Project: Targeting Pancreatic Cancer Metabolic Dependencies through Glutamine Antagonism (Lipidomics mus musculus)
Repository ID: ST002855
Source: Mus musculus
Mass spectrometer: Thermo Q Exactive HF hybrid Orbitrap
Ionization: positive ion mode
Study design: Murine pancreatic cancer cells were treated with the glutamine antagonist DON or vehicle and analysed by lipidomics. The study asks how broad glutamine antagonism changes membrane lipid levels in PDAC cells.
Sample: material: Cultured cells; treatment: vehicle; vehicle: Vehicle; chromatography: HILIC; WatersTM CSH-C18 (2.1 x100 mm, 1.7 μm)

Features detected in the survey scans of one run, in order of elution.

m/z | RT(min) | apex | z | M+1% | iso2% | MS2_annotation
865.5285 | 12.33 | 3.8e5 | 1 | 47 | 14 |
808.5849 | 12.50 | 1.3e6 | 1 | 53 | 15 |
537.8787 | 12.61 | 5.9e5 | 1 | 18 | 3 |
790.5742 | 12.61 | 2.4e5 | 1 | 52 | - |
705.5906 | 12.63 | 3.5e6 | 1 | 45 | 11 | SM 34:0;O2, C39H81N2O6P [M+H]+
727.5724 | 12.63 | 9.9e5 | 1 | 43 | 10 |
834.6006 | 12.65 | 2.5e5 | 1 | 53 | 19 |
722.5543 | 12.72 | 4.6e5 | 1 | 45 | 13 |
700.5727 | 12.72 | 2.9e5 | 1 | 42 | 12 |
690.5071 | 12.83 | 2.5e5 | 1 | 37 | - |
724.5279 | 12.85 | 2.6e5 | 1 | 47 | 13 |
716.5591 | 12.96 | 3.6e5 | 1 | 41 | 10 |
740.5229 | 12.98 | 5.5e5 | 1 | 47 | 10 |
784.5851 | 13.02 | 1.4e6 | 1 | 49 | 13 |
690.5435 | 13.02 | 7.7e5 | 1 | 44 | 8 |
746.5697 | 13.02 | 3.2e5 | - | - | - |
716.5227 | 13.09 | 1.2e6 | 1 | 44 | 9 |
738.5045 | 13.09 | 2.7e5 | 1 | 47 | - |
889.5800 | 13.09 | 2.5e5 | 1 | 44 | 12 |
792.5900 | 13.11 | 1.5e6 | 1 | 53 | 14 | PC O-38:6, C46H82NO7P [M+H]+
906.6065 | 13.11 | 7.1e5 | 1 | 55 | 16 |
911.5617 | 13.11 | 4.6e5 | 1 | 50 | 14 |
629.5506 | 13.11 | 4.0e5 | 1 | 44 | 12 |
720.5538 | 13.13 | 5.7e5 | 1 | 44 | 12 |
732.5539 | 13.15 | 2.6e5 | 1 | 45 | 12 |
766.5381 | 13.19 | 1.2e6 | 1 | 50 | - |
742.5746 | 13.19 | 3.7e5 | 1 | 41 | - |
788.5199 | 13.19 | 3.4e5 | 1 | 51 | 14 |
808.5853 | 13.19 | 2.8e5 | 1 | 53 | - |
818.6057 | 13.24 | 1.4e6 | 1 | 54 | 15 |
753.6129 | 13.28 | 8.5e6 | 1 | 45 | 11 |
716.5589 | 13.28 | 2.4e6 | 1 | 45 | - | PC O-32:2, C40H78NO7P [M+H]+
775.5946 | 13.28 | 1.4e6 | 1 | 43 | 10 |
738.5412 | 13.28 | 4.1e5 | 1 | 43 | 10 |
860.5723 | 13.28 | 2.5e5 | 1 | 44 | 12 |
692.5587 | 13.30 | 7.0e6 | 1 | 44 | 10 | PC O-30:0, C38H78NO7P [M+H]+
748.5274 | 13.30 | 1.7e6 | 1 | 45 | 10 |
766.5737 | 13.30 | 1.6e6 | 1 | 49 | 19 | PC O-36:5, C44H80NO7P [M+H]+
714.5406 | 13.30 | 9.4e5 | 1 | 43 | - |
752.6065 | 13.30 | 5.7e5 | - | - | - |
770.5086 | 13.30 | 3.7e5 | 1 | 49 | 11 |
361.2219 | 13.30 | 3.0e5 | - | - | - |
788.5556 | 13.30 | 2.9e5 | 1 | 47 | - |
811.6658 | 13.30 | 2.5e5 | 1 | 55 | - |
784.5843 | 13.33 | 1.5e6 | 1 | 51 | 11 |
746.5692 | 13.35 | 3.1e6 | 1 | 49 | 12 |
768.5506 | 13.35 | 4.6e5 | 1 | 40 | 9 |
882.6059 | 13.38 | 1.9e6 | 1 | 53 | 15 | PI 36:1, C45H85O13P [M+NH4]+
605.5501 | 13.38 | 1.5e6 | 1 | 45 | 9 |
887.5610 | 13.38 | 1.1e6 | 1 | 48 | 13 |
865.5794 | 13.38 | 7.3e5 | 1 | 49 | 15 |
909.5432 | 13.38 | 4.0e5 | 1 | 46 | 15 |
792.5895 | 13.40 | 8.6e5 | 1 | 49 | 14 |
742.5753 | 13.40 | 3.9e5 | - | - | - |
774.5429 | 13.44 | 6.3e5 | 1 | 47 | - |
810.6001 | 13.47 | 9.4e5 | 1 | 58 | 15 |
772.5846 | 13.49 | 2.8e6 | 1 | 48 | 13 | C43H83NO8P+
794.5665 | 13.49 | 3.9e5 | 1 | 45 | - |
742.5379 | 13.49 | 2.6e5 | 1 | 53 | - |
718.5745 | 13.51 | 2.6e7 | 1 | 44 | 11 |
790.5584 | 13.51 | 5.5e6 | 1 | 47 | 13 |
740.5560 | 13.51 | 2.7e6 | 1 | 46 | - | C40H80NNaO7P+
776.6271 | 13.51 | 1.9e6 | 1 | 48 | 13 |
812.5406 | 13.51 | 1.1e6 | 1 | 46 | 14 |
834.5225 | 13.51 | 3.2e5 | 1 | 43 | 12 |
768.5900 | 13.56 | 9.5e6 | 1 | 50 | 13 | PC O-36:4, C44H82NO7P [M+H]+
750.5428 | 13.56 | 2.7e6 | 1 | 47 | 12 |
772.5248 | 13.56 | 5.1e5 | 1 | 46 | - |
826.6428 | 13.56 | 5.0e5 | 1 | 55 | - |
766.5392 | 13.56 | 2.8e5 | 1 | 51 | - |
744.5902 | 13.59 | 9.8e6 | 1 | 46 | 12 |
766.5719 | 13.59 | 1.4e6 | 1 | 45 | - |
742.5760 | 13.59 | 4.8e5 | 1 | 41 | - |
802.6426 | 13.59 | 3.9e5 | 1 | 45 | 12 |
794.6055 | 13.61 | 8.4e6 | 1 | 54 | 14 | PC O-38:5, C46H84NO7P [M+H]+
776.5585 | 13.61 | 1.7e6 | 1 | 54 | 13 |
816.5877 | 13.61 | 1.2e6 | 1 | 51 | 14 |
852.6583 | 13.61 | 4.0e5 | 1 | 50 | - |
798.5401 | 13.61 | 3.4e5 | - | - | - |
799.5444 | 13.61 | 2.9e5 | 1 | 35 | - |
908.6218 | 13.64 | 2.4e5 | 1 | 59 | - |
820.6208 | 13.66 | 1.9e6 | 1 | 54 | 16 | PC O-40:6, C48H86NO7P [M+H]+
674.5118 | 13.66 | 1.1e6 | 1 | 43 | - |
842.6028 | 13.66 | 2.7e5 | 1 | 57 | 12 |
742.5383 | 13.66 | 2.4e5 | - | - | - |
724.5272 | 13.68 | 5.5e6 | 1 | 44 | 10 |
746.5091 | 13.68 | 1.0e6 | 1 | 46 | - |
768.4911 | 13.68 | 3.0e5 | 1 | 46 | - |
784.5847 | 13.71 | 1.2e6 | 1 | 47 | 12 |
834.6003 | 13.71 | 1.1e6 | 1 | 54 | - |
750.5428 | 13.73 | 2.3e6 | 1 | 48 | 11 |
772.5249 | 13.73 | 5.4e5 | 1 | 50 | - |
706.5750 | 13.73 | 4.7e5 | - | - | - |
754.5381 | 13.73 | 2.6e5 | - | - | - |
700.5279 | 13.75 | 3.7e5 | 1 | 43 | 13 |
810.6004 | 13.77 | 1.1e6 | 1 | 52 | - |
731.6067 | 13.77 | 8.8e5 | 1 | 46 | - |
836.6153 | 13.77 | 4.4e5 | 1 | 49 | 14 |
753.5877 | 13.77 | 2.6e5 | - | - | - |
704.5591 | 13.77 | 2.5e5 | 1 | 45 | - |
734.5696 | 13.79 | 7.7e6 | 1 | 45 | 12 |
756.5513 | 13.79 | 1.2e6 | 1 | 46 | - |
792.5884 | 13.79 | 3.2e5 | 1 | 43 | - |
841.5289 | 13.79 | 2.6e5 | - | - | - |
676.5277 | 13.82 | 2.0e6 | 1 | 41 | 9 |
768.5902 | 13.82 | 4.9e5 | 1 | 54 | - |
698.5097 | 13.82 | 3.3e5 | 1 | 46 | - |
756.5901 | 13.82 | 2.9e5 | 1 | 52 | - |
726.5434 | 13.84 | 5.9e6 | 1 | 47 | 12 |
748.5253 | 13.84 | 9.3e5 | 1 | 43 | - |
730.5745 | 13.84 | 5.0e5 | 1 | 49 | - |
867.5443 | 13.84 | 3.3e5 | 1 | 52 | - |
752.5595 | 13.87 | 4.8e6 | 1 | 47 | 12 |
702.5433 | 13.87 | 1.4e6 | 1 | 41 | - |
556.4933 | 13.87 | 5.7e5 | 1 | 32 | - |
774.5402 | 13.87 | 5.5e5 | - | - | - |
760.5851 | 13.89 | 6.8e7 | 1 | 48 | 13 |
782.5664 | 13.89 | 7.3e6 | 1 | 45 | 11 |
818.6375 | 13.89 | 6.5e6 | 1 | 49 | 13 |
706.5745 | 13.89 | 1.6e6 | 1 | 47 | - | PC O-31:0, C39H80NO7P [M+H]+
391.2838 | 13.89 | 6.7e5 | 1 | 27 | 5 |
794.6054 | 13.89 | 5.7e5 | 1 | 45 | - |
719.5781 | 13.89 | 4.3e5 | - | - | - |
1543.1466 | 13.89 | 4.2e5 | - | - | - |
1512.1359 | 13.89 | 4.2e5 | - | - | - |
798.5408 | 13.89 | 4.1e5 | 1 | 40 | - |
783.0681 | 13.89 | 3.4e5 | - | - | - |
771.5757 | 13.89 | 3.4e5 | - | - | - |
1162.8567 | 13.89 | 3.3e5 | - | - | - |
783.6370 | 13.89 | 2.7e5 | 1 | 53 | - |
610.1842 | 13.93 | 3.3e6 | 1 | 48 | 28 |
792.5525 | 13.93 | 8.2e5 | - | - | - |
778.5742 | 13.93 | 7.7e5 | 1 | 61 | - |
371.3152 | 13.93 | 4.9e5 | 1 | 27 | - |
1547.1808 | 13.93 | 4.3e5 | - | - | - |
443.4456 | 13.93 | 2.8e5 | 1 | 36 | - |
795.5736 | 13.93 | 2.7e5 | 2 | 97 | - |
786.6006 | 13.96 | 4.8e7 | 1 | 50 | 13 |
808.5819 | 13.96 | 6.2e6 | 1 | 50 | - |
844.6531 | 13.96 | 3.6e6 | 1 | 49 | 15 |
810.6006 | 13.96 | 3.5e6 | 1 | 55 | 14 | PC 38:4, C46H84NO8P [M+H]+
770.6058 | 13.96 | 2.9e6 | 1 | 51 | 11 |
836.6157 | 13.96 | 1.7e6 | 1 | 51 | 16 |
1573.1959 | 13.96 | 7.0e5 | - | - | - |
582.5089 | 13.96 | 5.6e5 | 1 | 37 | - |
832.5818 | 13.96 | 4.5e5 | 1 | 60 | - |
809.0838 | 13.96 | 3.5e5 | - | - | - |
792.5869 | 13.96 | 3.3e5 | - | - | - |
868.6535 | 13.96 | 2.8e5 | - | - | - |
824.5555 | 13.96 | 2.8e5 | - | - | - |
732.5902 | 13.99 | 4.3e6 | 1 | 42 | 10 | PC O-33:1, C41H82NO7P [M+H]+
794.6257 | 13.99 | 1.3e6 | 1 | 55 | - |
893.5599 | 13.99 | 4.1e5 | 1 | 56 | 15 |
755.5758 | 13.99 | 2.5e5 | - | - | - |
538.5193 | 14.01 | 2.6e6 | 1 | 39 | 7 |
520.5087 | 14.01 | 2.2e6 | 1 | 37 | - |
596.5724 | 14.01 | 2.0e6 | 1 | 39 | - |
560.5010 | 14.01 | 1.7e6 | 1 | 37 | - |
796.6203 | 14.01 | 1.5e6 | 1 | 45 | 12 |
776.5802 | 14.01 | 4.0e5 | 1 | 45 | - |
750.5425 | 14.01 | 3.4e5 | 1 | 53 | - |
768.5539 | 14.01 | 3.2e5 | - | - | - |
758.6060 | 14.04 | 1.2e6 | 1 | 51 | 9 |
820.6420 | 14.04 | 4.8e5 | 1 | 50 | 13 |
818.6044 | 14.04 | 4.6e5 | 1 | 48 | - |
510.4880 | 14.04 | 3.5e5 | - | - | - |
568.5410 | 14.04 | 3.2e5 | 1 | 37 | - |
748.5853 | 14.07 | 4.2e5 | 1 | 41 | 13 |
726.5437 | 14.07 | 3.6e5 | 1 | 46 | - |
768.5901 | 14.09 | 4.8e5 | 1 | 54 | - |
550.2174 | 14.09 | 3.5e5 | 1 | 40 | 25 |
718.5385 | 14.11 | 3.5e6 | 1 | 45 | 10 | PE 34:1, C39H76NO8P [M+H]+
740.5203 | 14.11 | 7.1e5 | 1 | 41 | - |
762.5021 | 14.11 | 2.5e5 | 1 | 46 | - |
738.5435 | 14.13 | 2.5e5 | 1 | 43 | - |
768.5536 | 14.17 | 7.9e6 | 1 | 47 | 12 |
744.5540 | 14.17 | 5.4e6 | 1 | 46 | 12 |
790.5354 | 14.17 | 1.3e6 | 1 | 52 | 14 |
794.5686 | 14.17 | 5.8e5 | 1 | 49 | - |
812.5174 | 14.17 | 2.9e5 | 1 | 49 | 14 |
766.5356 | 14.19 | 1.0e6 | 1 | 46 | - |
788.5172 | 14.19 | 2.9e5 | 1 | 50 | - |
718.5747 | 14.21 | 1.7e6 | 1 | 43 | 6 |
532.4392 | 14.21 | 7.2e5 | 1 | 34 | 6 |
573.4657 | 14.21 | 6.9e5 | 1 | 34 | 4 |
820.6213 | 14.21 | 6.3e5 | 1 | 57 | - |
728.5590 | 14.21 | 6.1e5 | 1 | 39 | 9 |
515.4128 | 14.21 | 5.1e5 | 1 | 28 | 4 |
537.3946 | 14.21 | 2.6e5 | 1 | 36 | - |
740.5583 | 14.21 | 2.5e5 | 1 | 49 | - |
663.4539 | 14.23 | 3.5e6 | 1 | 48 | 10 |
721.5069 | 14.23 | 2.8e6 | 1 | 51 | 12 |
770.6057 | 14.23 | 2.5e6 | 1 | 48 | 14 |
750.5582 | 14.23 | 1.7e6 | 1 | 52 | - |
764.5741 | 14.23 | 1.5e6 | 1 | 54 | 92 |
680.4804 | 14.23 | 1.3e6 | 1 | 47 | 11 |
792.5875 | 14.23 | 3.6e5 | 1 | 52 | 18 |
690.5433 | 14.23 | 2.8e5 | 1 | 40 | - |
796.6211 | 14.26 | 1.8e6 | 1 | 49 | 15 |
822.6369 | 14.26 | 8.5e5 | 1 | 51 | 16 |
595.5884 | 14.26 | 5.7e5 | 1 | 38 | 7 |
537.5352 | 14.26 | 5.3e5 | 1 | 33 | - |
744.5903 | 14.28 | 8.4e6 | 1 | 47 | - |
812.6159 | 14.28 | 1.6e6 | 1 | 49 | 14 | PC 38:3, C46H86NO8P [M+H]+
776.5583 | 14.28 | 1.3e6 | 1 | 50 | - |
798.5404 | 14.28 | 2.9e5 | 1 | 44 | - |
802.6427 | 14.28 | 2.6e5 | 1 | 39 | - |
774.6002 | 14.30 | 2.0e6 | 1 | 48 | 12 |
752.5597 | 14.30 | 7.7e5 | 1 | 46 | - |
796.5825 | 14.30 | 2.9e5 | 1 | 45 | - |
447.3466 | 14.30 | 2.7e5 | - | - | - |
720.5904 | 14.33 | 8.6e6 | 1 | 46 | 11 | PC O-32:0, C40H82NO7P [M+H]+
540.5348 | 14.33 | 1.5e6 | 1 | 34 | - |
742.5726 | 14.33 | 1.1e6 | 1 | 42 | - |
800.6159 | 14.33 | 9.5e5 | 1 | 54 | 14 |
726.5431 | 14.33 | 9.0e5 | 1 | 47 | - |
562.5168 | 14.33 | 5.7e5 | - | - | - |
598.5880 | 14.33 | 4.7e5 | - | - | - |
746.6059 | 14.38 | 5.1e7 | 1 | 48 | 12 |
768.5872 | 14.38 | 6.5e6 | 1 | 49 | - |
804.6582 | 14.38 | 2.9e6 | 1 | 47 | 13 |
1492.2030 | 14.38 | 5.3e5 | - | - | - |
769.0890 | 14.38 | 4.4e5 | - | - | - |
853.5647 | 14.38 | 3.7e5 | 1 | 47 | 18 |
784.5607 | 14.38 | 3.5e5 | 1 | 52 | - |
1514.1854 | 14.38 | 3.2e5 | 1 | 114 | - |
778.5737 | 14.40 | 6.4e5 | - | - | - |
601.3838 | 14.40 | 2.5e5 | 1 | 42 | - |
772.6210 | 14.44 | 1.9e7 | 1 | 49 | 14 | PC O-36:2, C44H86NO7P [M+H]+
794.6027 | 14.44 | 2.5e6 | 1 | 48 | - | C44H86NNaO7P+
796.6218 | 14.44 | 1.9e6 | 1 | 52 | 14 |
754.5743 | 14.44 | 1.7e6 | 1 | 44 | 11 |
830.6740 | 14.44 | 8.4e5 | 1 | 50 | 13 |
822.6366 | 14.44 | 7.4e5 | 1 | 54 | - |
818.6037 | 14.44 | 2.8e5 | - | - | - |
776.5560 | 14.44 | 2.8e5 | - | - | - |
780.5893 | 14.46 | 8.8e5 | 1 | 55 | 20 |
531.4077 | 14.48 | 4.2e5 | - | - | - |
770.5702 | 14.48 | 3.3e5 | 1 | 42 | - |
702.5432 | 14.50 | 6.7e6 | 1 | 44 | - |
752.5588 | 14.50 | 2.4e6 | 1 | 48 | - |
724.5253 | 14.50 | 1.2e6 | 1 | 45 | - |
589.4606 | 14.50 | 5.6e5 | 1 | 34 | 4 |
732.5537 | 14.50 | 5.3e5 | 1 | 43 | - |
838.6315 | 14.50 | 4.9e5 | 1 | 54 | 14 |
746.5075 | 14.50 | 3.7e5 | 1 | 43 | - |
812.6159 | 14.53 | 9.3e5 | 1 | 52 | - |
778.5740 | 14.53 | 6.8e5 | 1 | 54 | - |
774.5405 | 14.53 | 4.8e5 | 1 | 47 | - |
623.5221 | 14.53 | 2.4e5 | - | - | - |
728.5589 | 14.55 | 1.8e6 | 1 | 48 | - |
734.6056 | 14.55 | 4.4e5 | 1 | 51 | 12 |
750.5404 | 14.55 | 4.0e5 | 1 | 42 | - |
762.6000 | 14.60 | 1.1e6 | 1 | 47 | - |
807.6344 | 14.60 | 4.8e5 | 1 | 55 | - |
748.5225 | 14.60 | 2.9e5 | 1 | 48 | - |
684.2032 | 14.63 | 8.8e6 | 1 | 67 | 46 |
704.5588 | 14.63 | 7.6e6 | 1 | 44 | 11 |
759.6372 | 14.63 | 1.3e6 | 1 | 46 | - |
726.5407 | 14.63 | 1.1e6 | 1 | 45 | - |
781.6192 | 14.63 | 2.8e5 | - | - | - |
730.5744 | 14.65 | 4.5e6 | 1 | 42 | 11 |
754.5747 | 14.65 | 1.5e6 | 1 | 45 | - |
725.2296 | 14.65 | 1.3e6 | 1 | 68 | 45 |
780.5901 | 14.65 | 6.2e5 | 1 | 49 | - |
558.5090 | 14.65 | 5.1e5 | 1 | 34 | - |
758.6057 | 14.65 | 4.2e5 | 1 | 48 | - |
522.5971 | 14.65 | 2.7e5 | 1 | 34 | - |
776.5571 | 14.65 | 2.6e5 | - | - | - |
788.6164 | 14.68 | 2.4e7 | 1 | 50 | 13 | PC 36:1, C44H86NO8P [M+H]+
814.6314 | 14.68 | 5.2e6 | 1 | 55 | 15 | PC 38:2, C46H88NO8P [M+H]+
811.6683 | 14.68 | 4.7e6 | 1 | 53 | 15 |
810.5980 | 14.68 | 3.3e6 | 1 | 50 | 11 | C44H86NNaO8P+
846.6689 | 14.68 | 1.4e6 | 1 | 48 | 13 |
833.6502 | 14.68 | 1.1e6 | 1 | 47 | 14 |
836.6134 | 14.68 | 6.6e5 | 1 | 51 | 12 |
895.5756 | 14.68 | 3.8e5 | 1 | 47 | 10 |
872.6848 | 14.68 | 2.8e5 | - | - | - |
584.5248 | 14.70 | 2.6e6 | 1 | 39 | 9 |
589.4800 | 14.70 | 1.2e6 | 1 | 37 | 7 |
770.5694 | 14.70 | 8.8e5 | 1 | 46 | - |
549.4877 | 14.70 | 4.2e5 | 1 | 39 | - |
734.6056 | 14.70 | 2.8e5 | - | - | - |
625.5513 | 14.70 | 2.4e5 | 1 | 39 | - |
785.6533 | 14.73 | 2.4e6 | 1 | 49 | 13 |
807.6348 | 14.73 | 7.1e5 | 1 | 45 | 15 |
798.6370 | 14.75 | 7.8e5 | 1 | 45 | 11 |
822.6576 | 14.75 | 2.5e5 | - | - | - |
610.5408 | 14.77 | 2.5e6 | 1 | 43 | 9 |
615.4959 | 14.77 | 1.4e6 | 1 | 42 | 8 |
760.6214 | 14.77 | 1.2e6 | 1 | 48 | 13 |
651.5673 | 14.77 | 3.5e5 | 1 | 38 | 7 |
575.5034 | 14.77 | 2.6e5 | 1 | 43 | - |
824.6522 | 14.80 | 3.4e5 | 1 | 49 | 15 |
840.6473 | 14.82 | 3.3e5 | 1 | 53 | 15 |
746.5693 | 14.84 | 6.2e6 | 1 | 45 | 11 |
768.5508 | 14.84 | 1.3e6 | 1 | 47 | 13 |
790.5327 | 14.84 | 4.8e5 | 1 | 46 | - |
754.5744 | 14.84 | 2.9e5 | 1 | 50 | - |
772.5846 | 14.84 | 2.8e5 | 1 | 43 | 11 |
538.5192 | 14.87 | 5.6e6 | 1 | 37 | 8 |
596.5723 | 14.87 | 4.9e6 | 1 | 41 | 8 |
624.2363 | 14.87 | 3.0e6 | 1 | 55 | 31 |
560.5009 | 14.87 | 9.0e5 | 1 | 38 | - |
625.6239 | 14.87 | 8.8e5 | 1 | 43 | - |
639.6397 | 14.87 | 6.4e5 | 1 | 44 | - |
787.6680 | 14.87 | 4.1e5 | 1 | 43 | 13 |
636.5563 | 14.92 | 3.4e5 | 1 | 46 | 9 |
813.6841 | 14.92 | 2.9e5 | 1 | 52 | 13 |
799.6685 | 14.94 | 8.9e5 | 1 | 51 | 14 |
821.6504 | 14.94 | 2.7e5 | 1 | 50 | - |
756.5904 | 14.96 | 5.9e5 | 1 | 49 | 12 |
781.6778 | 14.96 | 5.4e5 | 1 | 42 | - |
798.6372 | 14.96 | 5.2e5 | 1 | 46 | - |
772.6217 | 14.98 | 1.6e6 | 1 | 48 | - | PC O-36:2, C44H86NO7P [M+H]+
773.6529 | 14.98 | 2.8e5 | - | - | - |
782.6063 | 14.98 | 2.6e5 | - | - | - |
794.6035 | 14.98 | 2.6e5 | 1 | 46 | - |
802.6320 | 15.01 | 2.5e5 | 1 | 50 | 54 |
754.5746 | 15.03 | 3.9e5 | 1 | 48 | - |
748.6217 | 15.05 | 2.1e6 | 1 | 46 | 13 | PC O-34:0, C42H86NO7P [M+H]+
605.5849 | 15.05 | 1.4e6 | 1 | 36 | - |
610.5402 | 15.05 | 8.0e5 | 1 | 39 | 9 |
770.6039 | 15.05 | 3.0e5 | 1 | 42 | - |
800.6526 | 15.07 | 1.1e6 | 1 | 49 | 13 |
774.6372 | 15.09 | 6.2e6 | 1 | 50 | 14 | PC O-36:1, C44H88NO7P [M+H]+
796.6190 | 15.09 | 9.8e5 | 1 | 48 | 9 |
565.5667 | 15.09 | 4.6e5 | 1 | 40 | 9 |
623.6202 | 15.09 | 4.5e5 | 1 | 41 | 10 |
644.5616 | 15.09 | 4.0e5 | 1 | 42 | - |
649.5168 | 15.09 | 3.4e5 | 1 | 50 | - |
627.5349 | 15.09 | 2.5e5 | 1 | 35 | - |
782.6056 | 15.12 | 3.2e5 | 1 | 46 | - |
756.5905 | 15.16 | 3.7e5 | 1 | 48 | - |
752.5565 | 15.18 | 4.0e5 | 1 | 54 | - |
730.5746 | 15.20 | 1.6e6 | 1 | 45 | - |
552.5349 | 15.20 | 4.6e5 | 1 | 34 | - |
610.5883 | 15.20 | 4.1e5 | 1 | 37 | - |
826.6680 | 15.20 | 3.0e5 | 1 | 45 | 10 |
758.2217 | 15.25 | 7.2e6 | 1 | 76 | 57 |
835.6655 | 15.25 | 3.5e6 | 1 | 52 | 13 |
799.2481 | 15.25 | 2.6e6 | 1 | 76 | 52 |
920.6434 | 15.25 | 4.2e5 | 1 | 48 | - |
836.1675 | 15.25 | 2.8e5 | - | - | - |
651.5533 | 15.25 | 2.5e5 | - | - | - |
813.6840 | 15.28 | 1.3e7 | 1 | 54 | 15 | SM 42:2;O2, C47H93N2O6P [M+H]+
732.5901 | 15.28 | 1.4e6 | 1 | 46 | 12 |
816.6469 | 15.28 | 7.1e5 | 1 | 58 | 15 |
754.5723 | 15.28 | 2.9e5 | 1 | 59 | - |
787.6687 | 15.31 | 1.0e7 | 1 | 50 | 13 |
809.6504 | 15.31 | 2.6e6 | 1 | 48 | 12 |
548.5036 | 15.31 | 1.2e6 | 1 | 37 | 8 |
842.6625 | 15.31 | 6.7e5 | 1 | 56 | 15 |
527.5033 | 15.31 | 5.9e5 | 1 | 34 | - |
509.4927 | 15.31 | 3.4e5 | 1 | 35 | - |
549.4855 | 15.31 | 3.3e5 | 1 | 39 | - |
894.6277 | 15.31 | 3.1e5 | 1 | 46 | - |
553.5188 | 15.34 | 1.3e6 | 1 | 41 | 8 |
646.5769 | 15.34 | 6.2e5 | 1 | 40 | 10 |
629.5503 | 15.34 | 5.8e5 | 1 | 51 | - |
651.5322 | 15.34 | 4.9e5 | 1 | 46 | - |
603.5349 | 15.34 | 4.9e5 | 1 | 45 | 9 |
625.5165 | 15.34 | 3.2e5 | 1 | 41 | - |
620.5613 | 15.34 | 3.2e5 | 1 | 44 | - |
687.6031 | 15.34 | 2.9e5 | 1 | 50 | - |
575.5007 | 15.36 | 8.3e5 | 1 | 38 | 7 |
586.5402 | 15.36 | 6.7e5 | 1 | 35 | - |
535.5082 | 15.36 | 5.5e5 | 1 | 38 | 8 |
591.4955 | 15.36 | 3.7e5 | 1 | 38 | - |
662.5719 | 15.38 | 9.8e5 | 1 | 50 | 12 |
579.5346 | 15.38 | 5.7e5 | 1 | 44 | 9 |
667.5270 | 15.38 | 5.3e5 | 1 | 44 | 12 |
758.6057 | 15.38 | 3.4e5 | 1 | 49 | 14 |
612.5563 | 15.40 | 4.5e6 | 1 | 41 | 8 |
617.5114 | 15.40 | 2.2e6 | 1 | 41 | 9 |
577.5189 | 15.40 | 6.1e5 | 1 | 47 | - |
653.5826 | 15.40 | 5.8e5 | 1 | 38 | - |
638.5721 | 15.43 | 3.9e6 | 1 | 44 | 8 | DG 36:2, C39H72O5 [M+NH4]+
643.5272 | 15.43 | 1.8e6 | 1 | 44 | 9 |
679.5987 | 15.43 | 6.2e5 | 1 | 42 | 10 |
698.2549 | 15.45 | 3.7e6 | 1 | 69 | 46 |
739.2816 | 15.45 | 5.4e5 | 1 | 59 | 39 |
596.5612 | 15.45 | 2.4e5 | 1 | 42 | - |
832.6632 | 15.48 | 1.2e6 | 1 | 51 | 15 |
810.6815 | 15.48 | 9.5e5 | 1 | 58 | 15 |
601.5167 | 15.48 | 3.5e5 | 1 | 41 | - |
815.6996 | 15.50 | 1.8e6 | 1 | 53 | 15 | SM 42:1;O2, C47H95N2O6P [M+H]+
550.6285 | 15.50 | 1.3e6 | 1 | 42 | 8 |
837.6815 | 15.50 | 4.7e5 | 1 | 57 | 16 |
806.6475 | 15.52 | 1.5e6 | 1 | 51 | 12 |
784.6658 | 15.52 | 1.5e6 | 1 | 49 | 15 |
789.6841 | 15.52 | 1.2e6 | 1 | 50 | 13 |
811.6658 | 15.52 | 3.3e5 | 1 | 53 | - |
566.5506 | 15.55 | 1.3e7 | 1 | 39 | 9 |
624.6039 | 15.55 | 1.0e7 | 1 | 42 | 9 |
653.6554 | 15.55 | 2.6e6 | 1 | 45 | 10 |
667.6711 | 15.55 | 2.1e6 | 1 | 46 | 10 |
588.5323 | 15.55 | 1.8e6 | 1 | 39 | - |
639.6396 | 15.55 | 2.8e5 | - | - | - |
646.6135 | 15.57 | 1.5e6 | 1 | 47 | 10 |
